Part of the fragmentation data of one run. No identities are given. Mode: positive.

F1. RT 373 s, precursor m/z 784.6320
# m/e	Rel. Int.
146.981	0.06
184.072	1.00
185.076	0.06
478.332	0.02
575.501	0.03
576.515	0.02
597.485	0.09
598.486	0.05
721.480	0.07
722.485	0.08
723.482	0.03
780.552	0.17
781.555	0.26
782.566	0.22

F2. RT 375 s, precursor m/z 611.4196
# m/e	Rel. Int.
158.965	0.08
209.153	0.09
252.139	0.09
269.133	0.11
278.817	0.11
279.081	0.11
328.345	0.12
346.086	0.09
463.196	0.10
511.389	0.10
531.515	0.09
558.501	0.10
563.470	0.09
564.239	0.10
565.577	0.10
571.369	0.14
609.275	0.08
609.340	0.68
609.459	0.14
609.559	0.10
609.602	0.11
611.426	1.00

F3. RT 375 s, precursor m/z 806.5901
# m/e	Rel. Int.
124.999	0.02
146.980	0.04
184.072	1.00
185.075	0.06
601.520	0.03
621.481	0.04
623.503	0.04
624.517	0.04
745.471	0.03
747.496	0.11
748.493	0.03
804.552	0.04

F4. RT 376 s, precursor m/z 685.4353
# m/e	Rel. Int.
184.072	0.10
250.857	0.05
285.182	0.04
291.910	0.03
297.146	0.05
301.249	0.04
343.948	0.03
346.994	0.03
366.360	0.03
419.198	0.05
421.172	0.04
470.362	0.03
486.169	0.05
493.031	0.03
514.744	0.04
574.793	0.03
640.449	0.05
642.446	0.05
679.452	0.05
682.378	0.04
682.515	0.03
685.434	1.00

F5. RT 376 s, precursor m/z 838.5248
# m/e	Rel. Int.
124.085	0.08
161.982	0.09
184.075	0.44
212.093	0.09
452.332	0.09
455.217	0.08
507.250	0.09
575.500	0.25
596.817	0.09
597.486	0.27
598.481	0.16
653.797	0.09
657.528	0.10
683.201	0.09
721.490	0.22
722.483	0.15
780.552	1.00
781.558	0.77
782.559	0.16
794.496	0.08
834.596	0.14
835.613	0.21

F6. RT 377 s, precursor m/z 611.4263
# m/e	Rel. Int.
148.938	0.11
191.172	0.11
206.107	0.11
214.155	0.13
272.201	0.12
282.276	0.09
284.915	0.10
295.087	0.11
300.131	0.11
310.312	0.15
355.073	0.10
380.838	0.13
408.746	0.12
424.756	0.09
445.148	0.11
558.502	0.10
562.018	0.09
577.421	0.12
587.361	0.10
609.345	0.29
609.464	0.09
611.427	1.00

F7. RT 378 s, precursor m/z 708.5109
# m/e	Rel. Int.
184.075	0.56
186.080	0.15
275.262	0.10
280.801	0.10
281.134	0.09
439.200	0.16
495.256	0.15
496.271	0.20
536.559	0.11
551.327	0.45
552.373	0.09
559.435	0.10
601.368	0.11
607.399	0.34
644.347	0.12
646.398	0.10
663.449	1.00
664.463	0.24
665.463	0.11
667.001	0.11
705.581	0.25
706.595	0.23

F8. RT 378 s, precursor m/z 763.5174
# m/e	Rel. Int.
101.070	0.04
184.072	1.00
185.075	0.15
186.077	0.03
759.577	0.19
760.573	0.18
761.580	0.06

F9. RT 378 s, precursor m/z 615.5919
# m/e	Rel. Int.
226.956	0.69
264.269	0.71
271.119	0.64
279.233	0.62
290.965	0.73
301.060	0.89
310.189	0.60
318.213	0.60
337.188	0.64
359.209	0.73
384.698	0.51
386.698	0.67
387.208	0.58
449.718	0.56
517.485	0.67
519.396	1.00
559.505	0.78
560.529	0.56
595.263	0.69
612.433	0.62
613.323	0.67
613.483	0.76

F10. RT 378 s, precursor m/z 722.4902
# m/e	Rel. Int.
284.812	0.06
415.232	0.03
478.321	0.02
495.260	0.04
506.193	0.02
517.320	0.03
537.004	0.04
551.335	0.03
588.555	0.03
594.589	0.02
607.395	0.08
608.389	0.03
660.650	0.03
663.445	0.16
664.454	0.08
666.485	0.03
682.468	0.03
685.434	1.00
686.444	0.29
707.474	0.02
720.506	0.03
720.550	0.03

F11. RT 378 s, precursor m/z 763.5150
# m/e	Rel. Int.
101.071	0.06
184.072	1.00
185.075	0.21
186.078	0.03
759.573	0.19
760.578	0.20
761.583	0.05

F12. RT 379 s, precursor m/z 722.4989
# m/e	Rel. Int.
439.202	0.07
495.263	0.04
498.409	0.02
551.329	0.11
552.328	0.05
556.205	0.02
607.401	0.05
608.392	0.05
629.541	0.03
638.703	0.02
663.453	0.13
664.449	0.08
665.458	0.04
685.351	0.02
685.438	1.00
686.438	0.27

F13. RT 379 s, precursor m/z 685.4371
# m/e	Rel. Int.
685.276	0.01
685.438	1.00
685.515	0.01
685.563	0.01

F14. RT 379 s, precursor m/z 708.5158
# m/e	Rel. Int.
118.957	0.10
184.069	0.69
267.922	0.17
327.076	0.20
370.781	0.10
439.198	0.35
439.395	0.11
495.266	0.31
496.281	0.30
551.335	0.34
552.334	0.24
607.391	0.77
608.388	0.22
617.235	0.10
663.452	1.00
663.556	0.10
664.449	0.61
665.471	0.22
666.989	0.10
705.564	0.10
706.531	0.32
708.509	0.24

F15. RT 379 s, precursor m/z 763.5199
# m/e	Rel. Int.
101.070	0.19
184.072	1.00
185.076	0.21
186.077	0.05
759.578	0.19
760.519	0.02
760.576	0.32
761.578	0.12

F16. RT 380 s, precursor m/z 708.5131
# m/e	Rel. Int.
135.028	0.07
184.073	0.37
205.027	0.08
342.777	0.09
383.139	0.08
439.204	0.22
490.690	0.08
495.271	0.20
497.264	0.09
551.327	0.75
552.320	0.16
607.387	0.74
608.393	0.28
608.659	0.09
610.069	0.10
656.324	0.07
663.455	1.00
664.206	0.09
664.459	0.44
665.453	0.14
706.532	0.10
708.515	0.36

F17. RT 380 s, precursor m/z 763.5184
# m/e	Rel. Int.
101.071	0.14
124.998	0.03
184.072	1.00
185.075	0.18
186.076	0.07
759.573	0.21
760.577	0.21
761.579	0.07

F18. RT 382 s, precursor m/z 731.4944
# m/e	Rel. Int.
184.071	0.36
185.077	0.06
233.088	0.04
236.995	0.07
264.851	0.07
339.277	0.05
462.294	0.05
466.722	0.07
568.402	0.07
592.531	0.05
604.447	0.05
626.799	0.05
662.434	0.05
663.978	0.07
685.427	0.08
686.442	0.48
687.442	1.00
687.546	0.05
688.443	0.12
728.390	0.05
729.538	0.06
731.487	0.05

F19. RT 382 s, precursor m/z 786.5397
# m/e	Rel. Int.
124.088	0.05
184.072	1.00
185.075	0.06
782.563	0.06
783.573	0.05
784.586	0.43

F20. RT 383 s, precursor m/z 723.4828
# m/e	Rel. Int.
495.261	0.02
551.325	0.03
607.392	0.04
663.455	0.11
664.454	0.04
685.436	1.00
686.440	0.28
687.441	0.05

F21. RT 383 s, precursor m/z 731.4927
# m/e	Rel. Int.
184.071	0.75
185.077	0.09
186.085	0.07
311.809	0.07
339.291	0.13
373.694	0.07
441.329	0.07
523.351	0.08
524.373	0.07
546.527	0.08
578.771	0.06
607.409	0.11
619.145	0.07
663.459	0.15
664.465	0.07
674.567	0.08
686.438	1.00
687.441	0.98
688.462	0.17
728.524	0.09
729.595	0.07
731.487	0.14

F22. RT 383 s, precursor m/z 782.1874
# m/e	Rel. Int.
124.085	0.03
146.980	0.12
184.072	1.00
185.076	0.04
575.503	0.05
576.508	0.04
597.483	0.16
598.495	0.06
721.422	0.02
721.478	0.17
722.484	0.12
723.470	0.02
780.551	0.93
782.188	0.06

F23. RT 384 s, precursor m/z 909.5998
# m/e	Rel. Int.
124.086	0.29
184.075	0.15
206.151	0.09
243.042	0.12
246.250	0.14
247.166	1.00
248.170	0.09
275.969	0.08
289.973	0.10
305.977	0.24
572.377	0.09
598.494	0.08
681.485	0.09
685.434	0.25
686.464	0.09
721.478	0.10
726.564	0.09
746.076	0.10
780.542	0.31
781.554	0.13
782.558	0.08
906.506	0.33

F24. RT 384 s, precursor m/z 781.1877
# m/e	Rel. Int.
86.097	0.02
146.982	0.09
184.072	1.00
185.076	0.03
297.078	0.05
301.056	0.03
355.065	0.02
356.067	0.03
357.064	0.04
359.031	0.03
371.098	0.04
372.102	0.06
373.090	0.03
446.118	0.02
575.501	0.07
576.508	0.03
597.486	0.18
598.490	0.09
721.474	0.25
722.479	0.09
723.481	0.02
781.188	0.44

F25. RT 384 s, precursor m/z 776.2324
# m/e	Rel. Int.
146.982	0.65
184.073	0.22
223.061	0.37
225.048	0.18
267.000	0.20
285.012	0.19
299.062	0.44
355.068	0.85
356.077	0.32
359.025	0.21
361.025	0.18
371.100	1.00
372.100	0.68
373.104	0.30
429.090	0.50
430.087	0.23
445.119	0.41
503.103	0.20
597.485	0.99
598.490	0.30
721.487	0.70
722.492	0.27

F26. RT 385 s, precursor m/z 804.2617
# m/e	Rel. Int.
144.115	0.05
146.983	0.13
184.072	1.00
185.078	0.05
215.033	0.05
221.092	0.05
222.088	0.06
305.879	0.05
340.234	0.05
359.027	0.05
361.047	0.05
399.207	0.04
601.523	0.05
621.435	0.05
621.478	0.06
623.502	0.18
624.501	0.11
686.452	0.07
747.506	0.15
748.516	0.10
749.498	0.07
801.562	0.11

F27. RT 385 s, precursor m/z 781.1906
# m/e	Rel. Int.
146.981	0.17
184.072	1.00
185.076	0.03
223.063	0.03
297.086	0.03
299.064	0.02
355.067	0.05
356.065	0.04
357.062	0.02
359.027	0.03
371.098	0.05
372.098	0.06
373.101	0.05
447.121	0.04
505.111	0.02
575.499	0.07
597.484	0.24
598.490	0.06
721.476	0.20
722.481	0.08
778.564	0.02
781.187	0.46

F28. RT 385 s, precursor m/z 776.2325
# m/e	Rel. Int.
146.978	0.38
184.072	0.28
223.062	0.63
281.048	0.31
297.084	0.28
355.067	0.88
356.064	0.30
357.068	0.18
371.104	0.87
372.104	0.34
373.100	0.33
429.090	0.42
430.093	0.20
445.123	0.35
503.102	0.22
505.107	0.16
575.507	0.51
597.483	1.00
598.487	0.23
721.481	0.61
722.484	0.16
741.220	0.19

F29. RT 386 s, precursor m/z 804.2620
# m/e	Rel. Int.
146.980	0.17
163.904	0.05
163.988	0.04
175.147	0.06
184.072	1.00
243.098	0.03
302.056	0.04
387.273	0.05
504.341	0.03
518.331	0.04
601.517	0.06
621.488	0.08
623.516	0.10
685.425	0.04
742.255	0.04
745.467	0.14
747.477	0.10
748.508	0.09
749.511	0.04
757.539	0.03
765.369	0.05
801.669	0.05

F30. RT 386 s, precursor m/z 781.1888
# m/e	Rel. Int.
86.098	0.02
146.981	0.14
184.072	1.00
185.071	0.04
223.062	0.03
355.070	0.05
356.067	0.04
361.020	0.02
371.101	0.04
372.102	0.05
373.098	0.03
387.296	0.03
446.125	0.02
575.501	0.05
576.512	0.02
577.509	0.02
597.486	0.19
598.491	0.06
721.479	0.29
722.477	0.10
723.483	0.05
781.188	0.38

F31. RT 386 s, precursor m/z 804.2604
# m/e	Rel. Int.
146.983	0.07
184.072	1.00
240.259	0.04
255.119	0.04
302.300	0.03
358.964	0.03
463.108	0.05
463.758	0.04
484.764	0.03
503.308	0.04
601.514	0.06
602.526	0.05
620.561	0.03
621.476	0.07
623.505	0.16
624.513	0.09
747.469	0.14
747.493	0.12
748.482	0.04
780.557	0.04
800.551	0.04
801.419	0.04

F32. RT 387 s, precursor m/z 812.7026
# m/e	Rel. Int.
146.983	0.07
148.989	0.05
180.913	0.04
184.073	1.00
185.082	0.10
264.265	0.13
265.270	0.07
304.983	0.04
317.192	0.04
506.030	0.04
614.633	0.06
632.656	0.10
633.627	0.06
643.539	0.06
644.522	0.08
782.597	0.05
794.687	0.17
795.686	0.15
808.581	0.14
809.545	0.04
809.597	0.24
810.596	0.13

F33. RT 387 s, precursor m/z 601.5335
# m/e	Rel. Int.
139.047	0.07
169.027	0.08
206.896	0.10
213.178	0.09
242.839	0.09
245.962	0.11
253.099	0.08
270.815	0.09
282.246	0.10
299.155	0.09
335.151	0.09
386.829	0.10
387.917	0.10
393.750	0.08
437.193	0.21
490.147	0.09
503.485	0.08
541.422	0.09
545.316	0.09
599.215	0.13
599.478	0.11
601.532	1.00

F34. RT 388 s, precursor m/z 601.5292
# m/e	Rel. Int.
80.950	0.18
115.965	0.10
117.960	0.07
162.047	0.09
164.981	0.09
195.059	0.12
226.947	0.11
256.822	0.09
276.129	0.10
313.883	0.08
380.257	0.07
390.830	0.10
431.276	0.12
434.687	0.11
491.161	0.12
563.372	0.07
596.583	0.07
599.285	0.14
599.365	0.10
599.467	0.18
599.504	0.16
601.532	1.00

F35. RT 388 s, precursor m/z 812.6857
# m/e	Rel. Int.
184.072	1.00
185.077	0.33
229.155	0.05
264.270	0.14
409.203	0.05
564.350	0.06
571.473	0.05
614.641	0.10
632.632	0.11
633.632	0.05
643.544	0.06
685.443	0.10
686.432	0.06
749.505	0.06
755.469	0.06
794.680	0.13
795.688	0.18
796.684	0.06
808.588	0.20
809.587	0.32
810.594	0.10
812.698	0.06

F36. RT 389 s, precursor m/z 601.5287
# m/e	Rel. Int.
172.085	0.07
195.001	0.09
216.902	0.06
219.021	0.07
247.891	0.05
274.273	0.05
383.876	0.06
391.099	0.06
436.162	0.05
447.317	0.05
471.348	0.05
557.966	0.05
560.280	0.06
563.499	0.05
568.664	0.06
580.406	0.06
595.357	0.05
598.586	0.05
599.433	0.06
599.474	0.05
599.613	0.05
601.527	1.00

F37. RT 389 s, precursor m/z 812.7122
# m/e	Rel. Int.
148.987	0.05
184.072	1.00
185.080	0.08
264.264	0.24
265.269	0.05
282.291	0.06
346.996	0.05
405.080	0.05
432.679	0.06
632.637	0.18
633.529	0.04
634.502	0.04
643.532	0.14
646.528	0.06
755.506	0.06
794.636	0.05
794.694	0.14
795.695	0.07
796.694	0.06
808.589	0.07
809.586	0.19
810.590	0.18

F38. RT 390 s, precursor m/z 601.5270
# m/e	Rel. Int.
247.947	0.06
262.828	0.04
342.767	0.06
405.207	0.07
417.092	0.06
430.779	0.06
435.794	0.05
436.326	0.08
468.717	0.06
475.345	0.07
477.326	0.06
557.490	0.05
558.961	0.06
561.551	0.07
566.346	0.06
572.752	0.12
583.425	0.08
598.379	0.06
598.605	0.08
599.447	0.15
599.537	0.08
601.520	1.00

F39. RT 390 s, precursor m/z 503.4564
# m/e	Rel. Int.
80.946	0.05
100.112	0.06
205.122	0.06
217.046	0.09
249.100	0.07
290.949	0.06
293.211	0.07
336.768	0.06
338.993	0.06
361.274	0.06
390.291	0.06
449.252	0.08
456.355	0.06
501.306	0.09
501.383	0.10
503.454	1.00

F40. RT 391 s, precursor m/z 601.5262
# m/e	Rel. Int.
182.872	0.05
221.065	0.08
249.215	0.06
263.127	0.05
279.160	0.06
303.067	0.07
306.111	0.09
313.937	0.06
321.130	0.07
342.768	0.05
378.041	0.06
435.345	0.07
457.022	0.06
459.363	0.09
461.008	0.06
473.229	0.07
541.282	0.06
565.359	0.06
581.415	0.06
583.466	0.05
599.311	0.07
601.532	1.00

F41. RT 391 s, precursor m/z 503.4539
# m/e	Rel. Int.
80.949	0.07
96.922	0.10
98.920	0.03
243.019	0.09
250.890	0.05
267.878	0.04
281.136	0.07
300.795	0.07
375.205	0.07
417.275	0.07
421.210	0.05
446.331	0.05
453.407	0.03
497.602	0.04
501.386	0.03
501.456	0.06
503.455	1.00

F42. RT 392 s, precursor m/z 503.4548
# m/e	Rel. Int.
175.034	0.07
198.858	0.07
251.027	0.08
289.084	0.07
289.174	0.09
300.797	0.06
302.806	0.06
315.194	0.13
326.949	0.04
361.244	0.06
381.287	0.07
417.228	0.05
423.733	0.05
465.811	0.07
499.493	0.05
501.153	0.04
501.338	0.04
503.454	1.00

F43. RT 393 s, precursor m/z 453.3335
# m/e	Rel. Int.
80.927	0.03
107.962	0.03
140.905	0.02
187.036	0.97
188.039	0.09
253.138	0.02
256.259	0.02
284.823	0.04
325.019	0.03
363.131	0.02
381.025	0.03
381.824	0.02
389.968	0.03
393.150	0.02
393.182	0.03
399.195	0.03
436.402	0.03
451.189	0.05
453.333	1.00

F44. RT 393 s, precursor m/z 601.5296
# m/e	Rel. Int.
102.128	0.08
124.087	0.06
131.069	0.09
210.987	0.07
216.920	0.09
218.841	0.07
237.102	0.08
240.958	0.09
339.155	0.06
358.739	0.07
361.786	0.06
395.199	0.09
421.326	0.08
478.998	0.06
557.487	0.06
567.472	0.10
585.554	0.08
587.354	0.06
598.392	0.09
599.254	0.12
599.504	0.07
601.529	1.00

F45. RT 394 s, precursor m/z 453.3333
# m/e	Rel. Int.
172.040	0.03
187.036	0.75
188.040	0.12
205.047	0.05
218.868	0.03
227.259	0.02
234.086	0.03
244.854	0.03
255.980	0.02
283.835	0.02
309.120	0.04
319.949	0.02
333.791	0.02
334.738	0.02
366.258	0.02
394.343	0.02
403.788	0.02
434.373	0.02
437.430	0.04
443.799	0.03
451.323	0.02
453.332	1.00

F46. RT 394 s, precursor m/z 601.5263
# m/e	Rel. Int.
80.946	0.06
81.034	0.07
206.890	0.06
227.057	0.04
233.228	0.04
238.906	0.06
254.953	0.08
302.205	0.05
322.243	0.04
346.248	0.06
429.782	0.04
465.277	0.05
515.263	0.06
544.473	0.05
558.485	0.04
558.520	0.04
598.297	0.07
598.391	0.05
598.446	0.07
599.457	0.05
599.572	0.04
601.529	1.00

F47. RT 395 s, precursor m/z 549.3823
# m/e	Rel. Int.
135.119	0.32
157.115	0.17
184.891	0.18
249.119	0.28
294.174	0.30
297.221	0.23
299.304	0.18
305.097	0.26
311.302	0.27
319.003	0.23
351.096	0.14
369.790	0.36
380.814	0.18
439.269	0.23
505.225	0.24
505.262	0.22
511.608	0.26
547.401	0.27
547.500	0.20
547.674	0.22
549.377	1.00

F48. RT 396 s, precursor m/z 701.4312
# m/e	Rel. Int.
80.950	0.21
104.107	0.08
184.070	0.40
206.086	0.07
214.161	0.09
258.820	0.10
271.040	0.11
271.112	0.09
279.275	0.09
313.813	0.09
334.079	0.10
339.292	0.14
359.039	0.10
411.171	0.09
458.308	0.10
461.182	0.09
497.443	0.09
607.345	0.08
657.417	0.08
675.027	0.10
683.013	0.08
701.430	1.00

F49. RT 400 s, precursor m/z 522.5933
# m/e	Rel. Int.
80.948	0.09
158.959	0.06
166.090	0.06
187.992	0.13
215.182	0.12
223.878	0.06
223.913	0.08
278.816	0.12
291.913	0.07
344.808	0.07
356.939	0.08
363.175	0.14
390.302	0.11
471.496	0.08
478.963	0.12
483.348	0.07
505.452	0.08
508.414	0.08
519.271	0.10
519.436	0.09
520.046	0.09
522.600	1.00

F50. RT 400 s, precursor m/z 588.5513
# m/e	Rel. Int.
80.948	1.00
175.034	0.60
196.178	0.64
254.980	0.75
269.862	0.66
299.138	0.79
300.143	0.60
300.798	0.79
308.088	0.47
413.940	0.43
460.688	0.53
466.683	0.66
469.929	0.45
471.750	0.49
493.792	0.53
506.009	0.75
511.354	0.53
534.621	0.49
539.821	0.47
542.125	0.55
585.478	0.43
585.538	0.57

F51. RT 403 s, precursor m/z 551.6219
# m/e	Rel. Int.
80.947	0.12
158.018	0.05
183.116	0.06
219.983	0.06
242.846	0.06
254.817	0.05
282.821	0.06
298.350	0.05
317.175	0.06
337.121	0.06
371.674	0.06
413.312	0.05
425.357	0.06
488.353	0.07
495.222	0.10
499.137	0.05
517.365	0.06
547.043	0.04
548.471	0.14
551.629	1.00

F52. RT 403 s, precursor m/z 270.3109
# m/e	Rel. Int.
135.002	0.08
141.078	0.11
186.223	0.10
230.026	0.10
251.185	0.05
270.309	1.00

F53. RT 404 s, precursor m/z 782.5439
# m/e	Rel. Int.
86.096	0.05
146.980	0.17
184.072	1.00
184.917	0.02
185.076	0.08
186.079	0.02
326.769	0.02
343.027	0.02
575.505	0.04
576.512	0.06
577.512	0.04
597.486	0.20
598.489	0.12
721.479	0.15
722.476	0.11
723.482	0.03
779.518	0.03
780.387	0.02
780.441	0.03
780.553	0.87

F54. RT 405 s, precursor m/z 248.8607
# m/e	Rel. Int.
80.948	0.19
124.085	1.00
125.090	0.06
125.935	0.06
148.085	0.07
165.112	0.05
177.985	0.06
189.113	0.05
191.069	0.07
207.143	0.07
247.171	0.17

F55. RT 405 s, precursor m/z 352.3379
# m/e	Rel. Int.
75.024	0.09
80.945	0.10
87.064	0.10
90.983	0.13
91.058	0.11
92.061	0.12
99.064	0.28
105.075	0.33
107.966	0.10
111.119	0.12
187.994	0.10
191.175	0.11
217.201	0.11
235.045	0.11
235.187	0.11
267.054	0.13
311.308	0.16
329.280	0.09
329.324	1.00
330.317	0.15
350.187	0.12
352.339	0.77

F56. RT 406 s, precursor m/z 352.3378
# m/e	Rel. Int.
75.028	0.31
77.041	0.08
80.947	0.13
93.038	0.09
97.100	0.12
99.066	0.11
105.073	0.09
111.049	0.11
119.088	0.08
141.108	0.08
143.125	0.07
147.116	0.18
158.968	0.10
181.202	0.11
184.976	0.08
217.081	0.08
222.112	0.11
259.246	0.08
329.322	1.00
330.331	0.36
350.184	0.16
352.342	0.59

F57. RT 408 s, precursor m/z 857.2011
# m/e	Rel. Int.
147.062	0.06
214.831	0.06
273.959	0.07
339.275	0.09
342.772	0.07
390.141	0.08
434.091	0.10
448.143	0.06
463.273	0.10
490.977	0.07
502.335	0.08
522.411	0.07
524.290	0.08
541.401	0.07
577.011	0.12
577.148	0.06
594.108	0.07
673.526	0.08
730.469	0.06
854.240	0.08
855.210	1.00
857.204	0.77

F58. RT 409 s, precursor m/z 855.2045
# m/e	Rel. Int.
190.051	0.05
223.060	0.06
224.064	0.10
287.009	0.06
300.057	0.10
355.066	0.22
356.075	0.20
357.065	0.20
359.029	0.09
371.102	0.14
372.105	0.25
373.097	0.20
429.091	0.12
430.103	0.08
431.093	0.06
432.094	0.07
445.119	0.06
446.119	0.13
448.117	0.08
505.112	0.16
673.516	0.06
855.209	1.00

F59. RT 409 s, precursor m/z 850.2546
# m/e	Rel. Int.
223.065	0.26
224.064	0.18
281.051	0.16
282.056	0.14
297.076	0.15
299.063	0.45
300.058	0.15
341.017	0.36
355.070	1.00
356.069	0.33
357.068	0.39
371.099	0.83
372.092	0.25
372.110	0.28
373.079	0.25
429.093	0.14
430.094	0.15
445.113	0.44
447.119	0.25
780.554	0.35
781.565	0.31
850.247	0.17

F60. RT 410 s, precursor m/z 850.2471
# m/e	Rel. Int.
223.060	0.18
225.046	0.16
281.049	0.22
297.083	0.21
299.063	0.29
355.068	0.56
356.075	0.20
357.064	0.18
359.023	0.18
371.100	1.00
372.103	0.40
373.098	0.23
429.091	0.36
431.085	0.19
445.116	0.64
446.120	0.31
447.124	0.18
503.111	0.16
780.556	0.34
781.545	0.23
848.535	0.27
850.246	0.18

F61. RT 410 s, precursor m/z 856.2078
# m/e	Rel. Int.
150.044	0.10
194.126	0.08
223.059	0.10
286.042	0.10
288.005	0.08
299.058	0.07
355.063	0.12
357.068	0.23
360.028	0.12
371.100	0.23
372.104	0.09
373.102	0.32
374.099	0.20
446.143	0.08
458.841	0.10
462.335	0.10
506.110	0.08
520.660	0.09
741.187	0.08
853.603	0.08
854.531	0.10
856.210	1.00

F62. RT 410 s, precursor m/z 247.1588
# m/e	Rel. Int.
80.947	0.07
124.086	1.00
125.088	0.19
129.937	0.08
159.980	0.07
165.110	0.06
189.113	0.05
206.140	0.17
212.878	0.04
213.016	0.06

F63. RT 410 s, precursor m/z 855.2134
# m/e	Rel. Int.
222.086	0.06
268.004	0.06
281.047	0.05
283.053	0.09
285.014	0.07
303.050	0.05
341.012	0.05
355.068	0.06
356.069	0.18
357.071	0.16
360.024	0.05
371.099	0.08
372.101	0.12
373.105	0.10
430.092	0.06
445.113	0.04
447.099	0.05
798.543	0.05
852.253	0.05
852.540	0.05
853.477	0.07
855.207	1.00

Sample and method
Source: Homo sapiens
Mass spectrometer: maXis
Preparation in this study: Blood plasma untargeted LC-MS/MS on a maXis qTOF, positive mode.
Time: 060 min after dosing
Treatment: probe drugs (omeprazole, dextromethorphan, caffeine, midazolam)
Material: blood plasma
Clinical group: after antibiotics
Method: LC-MS/MS positive mode maXis
Study: INN - Drug Metabolism Blood
Repository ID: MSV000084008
